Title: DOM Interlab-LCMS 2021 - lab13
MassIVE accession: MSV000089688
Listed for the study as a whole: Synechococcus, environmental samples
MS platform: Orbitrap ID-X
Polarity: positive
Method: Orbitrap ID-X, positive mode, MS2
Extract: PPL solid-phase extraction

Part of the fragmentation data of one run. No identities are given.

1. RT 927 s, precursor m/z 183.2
m/e|Relative intensity
173.5|70
155.1|62
142.1|985
129.1|52
119.1|999
114.1|323
101.1|305
60.0|350
57.0|81

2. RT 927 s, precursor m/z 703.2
m/e|Relative intensity
514.0|304
513.0|645
503.8|42
496.0|440
495.0|999
477.0|63
302.6|81
285.6|60
284.6|282
266.5|156
228.5|166
133.2|55
89.1|56

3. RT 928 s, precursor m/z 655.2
m/e|Relative intensity
638.1|54
593.1|63
592.1|120
537.4|50
381.6|77
364.9|49
364.9|55
341.6|382
313.6|55
312.6|188
311.6|999
279.5|68
233.5|51
186.7|46
173.6|55
173.5|237
173.5|50
169.8|45
109.2|47
101.1|51
97.2|50
89.1|53

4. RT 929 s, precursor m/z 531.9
m/e|Relative intensity
531.9|279
500.8|64
497.9|526
345.6|83
313.6|874
273.5|69
259.4|737
232.2|60
227.4|100
227.4|125
203.3|170
189.3|123
173.5|461
171.3|66
151.2|156
125.2|162
105.1|999
97.2|141
85.2|131
83.2|87
73.1|213
71.2|111

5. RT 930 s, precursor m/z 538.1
m/e|Relative intensity
538.1|354
537.9|154
300.6|85
299.6|364
283.6|210
282.6|999
281.6|357
173.5|42

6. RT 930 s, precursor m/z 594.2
m/e|Relative intensity
594.2|342
328.7|71
327.7|338
311.6|248
310.6|999
309.6|342

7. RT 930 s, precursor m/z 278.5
m/e|Relative intensity
278.5|568
219.3|999
201.2|357
173.5|50
166.3|481
151.2|190

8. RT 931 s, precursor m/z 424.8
m/e|Relative intensity
407.7|77
343.5|60
240.4|84
239.4|999
195.3|98
177.3|72
173.5|61
151.2|45
133.2|511
89.1|645

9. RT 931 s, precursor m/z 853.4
m/e|Relative intensity
593.1|999
592.1|887
481.2|70
419.8|79
354.6|201
353.6|292
314.6|205
313.6|505
279.5|225
261.5|72
225.3|68
197.8|56
173.5|571
173.4|54
168.1|67
166.3|63
156.6|58
153.3|80
150.9|57
149.3|59
148.8|49
109.2|61

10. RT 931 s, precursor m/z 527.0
m/e|Relative intensity
511.9|113
510.9|88
505.3|73
487.7|135
329.5|177
328.5|740
327.5|723
283.5|68
283.4|68
244.3|63
239.4|119
177.3|191
173.5|367
173.5|70
134.2|194
133.2|898
119.0|66
109.2|69
97.2|78
90.2|198
89.1|999
82.8|67

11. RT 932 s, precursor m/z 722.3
m/e|Relative intensity
722.3|999
722.2|38
398.7|212
397.7|744
173.5|72

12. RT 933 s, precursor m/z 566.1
m/e|Relative intensity
329.7|45
328.7|320
327.7|190
312.6|138
311.6|999
310.6|290
310.6|776
309.6|235
300.6|301
299.6|243
284.6|109
283.6|901
282.6|305
282.6|865
281.6|261
173.5|40

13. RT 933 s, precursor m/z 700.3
m/e|Relative intensity
700.3|320
430.7|70
429.7|268
375.7|48
357.6|70
123.1|44
111.2|98
105.1|999
97.2|133
89.1|48
85.2|161
83.2|73

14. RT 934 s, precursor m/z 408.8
m/e|Relative intensity
391.7|70
197.4|42
196.3|80
195.3|999
177.3|43
173.5|72
173.5|81
133.2|258
107.2|57
89.1|397

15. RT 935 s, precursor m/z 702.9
m/e|Relative intensity
446.6|95
445.6|225
430.5|173
429.5|422
382.4|88
373.5|87
372.5|194
371.5|526
360.4|163
359.4|567
356.4|299
355.4|999
300.4|104
299.4|540
297.4|142
285.3|350
225.3|171
223.3|381
190.3|95
167.2|124
114.2|293
91.1|127

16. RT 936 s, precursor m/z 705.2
m/e|Relative intensity
530.0|277
529.0|525
512.0|452
511.0|999
432.5|176
374.5|137
373.5|143
372.5|139
361.4|151
360.4|142
358.4|231
357.4|312
356.4|286
355.4|262
287.3|128
286.3|121
285.3|187
284.6|175
266.5|164
223.3|131
173.5|238
91.1|155

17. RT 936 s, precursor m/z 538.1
m/e|Relative intensity
538.1|360
300.6|71
299.6|306
283.6|229
282.6|999
281.6|326

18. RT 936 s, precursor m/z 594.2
m/e|Relative intensity
594.2|305
328.7|90
327.7|344
311.6|224
310.6|999
309.6|322
173.5|54

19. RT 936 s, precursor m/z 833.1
m/e|Relative intensity
749.2|87
429.5|84
419.4|68
416.4|84
415.4|129
360.4|88
359.4|250
356.4|451
355.4|999
345.3|112
300.4|175
299.4|533
286.3|66
285.3|271
281.3|187
240.3|65
239.3|373
225.3|219
221.3|272
167.2|127
149.2|207
91.1|103

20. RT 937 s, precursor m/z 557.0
m/e|Relative intensity
557.0|202
541.0|44
540.0|56
372.6|274
371.6|70
371.6|970
327.5|67
283.5|44
177.3|261
173.5|169
134.2|62
133.2|816
130.2|80
102.6|41
90.2|47
89.1|999
87.1|56
85.2|42
81.2|51

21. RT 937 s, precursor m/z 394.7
m/e|Relative intensity
377.7|54
196.3|63
195.3|999
177.3|57
151.2|47
133.2|285
89.1|443

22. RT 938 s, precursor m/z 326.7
m/e|Relative intensity
326.7|999
326.7|148
310.6|37
269.8|38
258.3|29
233.9|30
186.4|86
173.5|151
163.4|31
160.6|28
159.9|34
155.0|30
110.5|30
101.8|33
95.4|29
89.1|44
86.1|35
84.1|28
76.0|30
74.5|30
73.5|30
63.5|29

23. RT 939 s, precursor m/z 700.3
m/e|Relative intensity
700.3|268
430.7|59
429.7|219
357.6|78
173.5|71
146.2|59
111.2|90
105.1|999
97.2|137
89.1|47
85.2|179
83.2|78

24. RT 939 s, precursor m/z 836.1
m/e|Relative intensity
683.2|70
592.1|118
576.1|499
563.8|135
539.8|253
465.7|60
428.9|62
358.4|79
357.4|229
356.4|182
355.4|122
337.6|433
313.6|999
300.4|67
299.4|70
263.5|155
239.3|101
223.3|74
173.5|454
173.5|59
109.2|58
95.2|62

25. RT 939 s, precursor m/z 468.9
m/e|Relative intensity
468.9|45
451.8|98
284.5|144
283.5|999
239.4|96
195.3|40
177.3|133
173.5|55
133.2|448
89.1|611

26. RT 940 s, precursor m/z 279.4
m/e|Relative intensity
277.5|132
220.3|558
219.3|391
197.1|146
173.5|877
173.5|999
150.3|151
102.5|128
83.9|133
77.3|134
64.8|133
63.9|132
57.9|126

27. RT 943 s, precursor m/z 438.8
m/e|Relative intensity
421.8|53
357.5|71
240.4|64
239.4|999
177.3|74
173.5|47
133.2|327
89.1|400

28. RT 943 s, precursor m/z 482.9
m/e|Relative intensity
467.8|86
466.8|51
421.1|44
327.5|59
285.5|121
284.5|569
283.5|837
239.4|58
178.3|50
177.3|248
173.5|127
173.5|65
145.8|41
134.2|156
133.2|688
101.2|172
90.2|116
89.1|999
87.1|47
71.2|72

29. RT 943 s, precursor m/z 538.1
m/e|Relative intensity
538.1|280
300.6|71
299.6|293
283.6|221
282.6|999
281.6|302

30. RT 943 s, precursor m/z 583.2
m/e|Relative intensity
539.1|432
538.1|789
418.0|42
384.6|43
311.6|103
300.6|103
299.6|480
283.6|168
283.5|43
282.6|999
281.6|410
279.5|108
271.7|43
173.5|372

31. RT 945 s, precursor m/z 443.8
m/e|Relative intensity
443.8|999
443.7|62
242.7|36
241.4|36
226.3|37
173.5|125
173.5|41
170.2|43
129.1|37
119.1|38
107.0|45
90.4|37
80.6|32
80.5|35
74.1|38

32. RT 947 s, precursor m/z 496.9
m/e|Relative intensity
496.9|62
479.9|45
284.5|129
283.5|999
177.3|108
173.5|204
173.5|40
133.2|446
89.1|502

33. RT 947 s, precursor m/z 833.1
m/e|Relative intensity
592.1|367
361.4|216
360.4|139
359.4|155
357.4|865
356.4|650
355.4|999
313.6|314
301.4|154
300.4|244
299.4|566
287.3|168
286.3|161
285.3|255
282.3|146
281.3|148
239.3|414
221.3|356
173.5|138
167.2|160
149.2|369
146.9|139

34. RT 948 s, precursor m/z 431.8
m/e|Relative intensity
325.8|41
312.6|66
298.6|156
297.6|999
173.5|272
148.2|68
71.2|44

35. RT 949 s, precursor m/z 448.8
m/e|Relative intensity
298.6|149
297.6|999
173.5|99
173.5|123
95.2|59

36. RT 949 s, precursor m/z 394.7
m/e|Relative intensity
377.7|51
196.3|69
195.3|999
177.3|58
173.5|57
151.2|55
133.2|295
130.2|50
89.1|417

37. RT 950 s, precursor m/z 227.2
m/e|Relative intensity
227.4|70
209.4|62
186.4|77
173.5|103
171.7|47
163.1|60
160.0|44
159.1|70
146.9|60
146.9|51
146.8|73
141.1|84
135.3|47
120.1|72
118.1|206
100.2|94
99.8|47
91.9|44
91.1|999
78.4|46
78.2|45
72.5|55

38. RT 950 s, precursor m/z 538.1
m/e|Relative intensity
538.1|183
300.6|67
299.6|291
283.6|205
282.6|999
281.6|292

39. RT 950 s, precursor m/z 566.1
m/e|Relative intensity
566.1|779
328.7|86
327.7|323
311.6|241
310.6|985
309.6|348
300.6|76
299.6|324
283.6|195
282.6|999
281.6|339
173.5|48

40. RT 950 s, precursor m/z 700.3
m/e|Relative intensity
700.3|256
430.7|75
429.7|225
375.7|40
357.6|57
125.3|45
123.1|48
111.2|85
105.1|999
97.2|139
89.1|60
85.2|161
83.2|78

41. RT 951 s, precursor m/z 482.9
m/e|Relative intensity
482.9|40
465.8|46
357.5|49
284.5|138
283.5|999
195.3|41
177.3|141
133.2|447
89.1|567

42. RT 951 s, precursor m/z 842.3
m/e|Relative intensity
842.3|330
719.6|95
617.1|442
616.1|730
594.1|91
552.3|95
538.4|83
504.4|80
341.6|78
313.6|99
302.8|85
270.1|97
239.7|77
239.7|85
229.6|101
187.7|81
175.0|81
173.5|999
149.2|75
143.0|68
134.1|73
121.2|71

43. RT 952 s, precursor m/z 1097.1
m/e|Relative intensity
561.1|959
560.1|999
173.5|185
173.5|221

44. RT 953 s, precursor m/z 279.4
m/e|Relative intensity
279.5|30
279.4|999
219.3|352
201.2|104
173.5|43
167.3|21

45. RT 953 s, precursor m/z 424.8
m/e|Relative intensity
424.6|41
407.7|95
357.5|202
240.4|73
239.4|999
195.3|118
177.3|74
151.2|65
133.2|478
89.1|597

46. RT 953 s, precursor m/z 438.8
m/e|Relative intensity
421.8|52
398.6|49
357.5|999
240.4|74
239.4|844
177.3|68
151.2|43
133.2|339
89.1|412

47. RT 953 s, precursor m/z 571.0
m/e|Relative intensity
571.0|235
554.0|68
540.1|104
372.6|266
371.6|991
327.5|45
283.5|44
221.4|44
177.3|308
134.2|59
133.2|827
130.2|46
90.2|44
89.1|999
87.1|44

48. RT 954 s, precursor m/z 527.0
m/e|Relative intensity
527.0|169
509.9|50
328.5|199
327.5|999
283.5|67
239.4|49
221.4|43
177.3|183
173.5|59
134.2|46
133.2|682
130.2|62
90.2|43
89.1|746

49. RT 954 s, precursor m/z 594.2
m/e|Relative intensity
594.2|343
328.7|73
327.7|315
311.6|231
310.6|999
309.6|351

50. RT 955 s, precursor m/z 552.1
m/e|Relative intensity
552.2|728
552.1|474
536.0|42
314.6|154
313.6|730
297.6|160
296.6|303
296.6|766
295.6|999
285.6|46
283.6|181
282.6|895
173.5|77
146.9|51
85.2|42

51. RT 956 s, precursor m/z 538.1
m/e|Relative intensity
538.1|185
300.6|70
299.6|295
283.6|215
282.6|999
281.6|299

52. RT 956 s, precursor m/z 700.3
m/e|Relative intensity
431.7|59
430.7|157
429.7|135
173.5|216
111.2|85
107.1|121
106.1|108
105.1|999
97.2|120
89.1|43
85.2|193
83.2|102

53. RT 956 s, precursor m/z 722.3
m/e|Relative intensity
722.3|999
722.2|30
398.7|157
397.7|619
347.6|37

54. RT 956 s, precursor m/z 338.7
m/e|Relative intensity
338.7|999
321.6|237
303.6|203
173.5|262
149.3|116
128.2|97
121.2|109
111.2|104
111.2|104
109.2|114
101.2|106
97.2|308
95.2|166
83.2|275
81.2|201
71.2|148
69.1|300
63.9|35

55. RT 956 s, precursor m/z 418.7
m/e|Relative intensity
402.6|90
401.6|443
329.5|199
316.7|48
281.8|47
202.3|59
201.3|999
196.9|47
186.8|41
183.3|283
173.5|245
149.2|517
147.2|203
129.2|469
122.3|48
111.2|308
101.2|159
89.3|49
85.2|258
83.1|57
71.2|364

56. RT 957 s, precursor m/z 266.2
m/e|Relative intensity
266.5|204
266.4|74
235.3|64
225.4|999
212.5|63
210.4|180
202.9|63
201.4|64
200.3|63
198.2|72
181.8|64
173.5|125
146.9|84
146.8|75
143.3|102
130.1|953
100.2|158
91.5|61
91.1|117
86.1|83
63.0|474
59.4|60

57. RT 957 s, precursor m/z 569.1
m/e|Relative intensity
569.1|51
539.1|398
538.1|611
300.6|98
299.6|432
283.6|194
282.6|999
281.6|412
173.5|226

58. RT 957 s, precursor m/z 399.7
m/e|Relative intensity
399.7|999
399.7|86
359.5|59
358.5|178
298.8|43
278.2|42
208.4|48
205.9|51
187.8|40
181.9|43
173.5|95
159.7|39
149.2|62
146.8|60
146.8|42
102.0|37
100.3|37
92.8|39
77.3|42
76.5|39
68.1|45
64.1|45

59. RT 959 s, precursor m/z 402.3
m/e|Relative intensity
320.2|55
283.5|999
266.2|112
222.7|55
198.2|105
184.0|50
173.5|75
173.5|52
150.6|51
146.9|74
146.8|49
146.8|76
130.1|515
112.4|52
111.4|53
97.2|55
94.3|55
93.9|48
91.1|159
63.0|109

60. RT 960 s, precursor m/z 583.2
m/e|Relative intensity
539.1|400
538.1|716
300.6|97
299.6|466
283.6|203
282.6|999
281.6|419
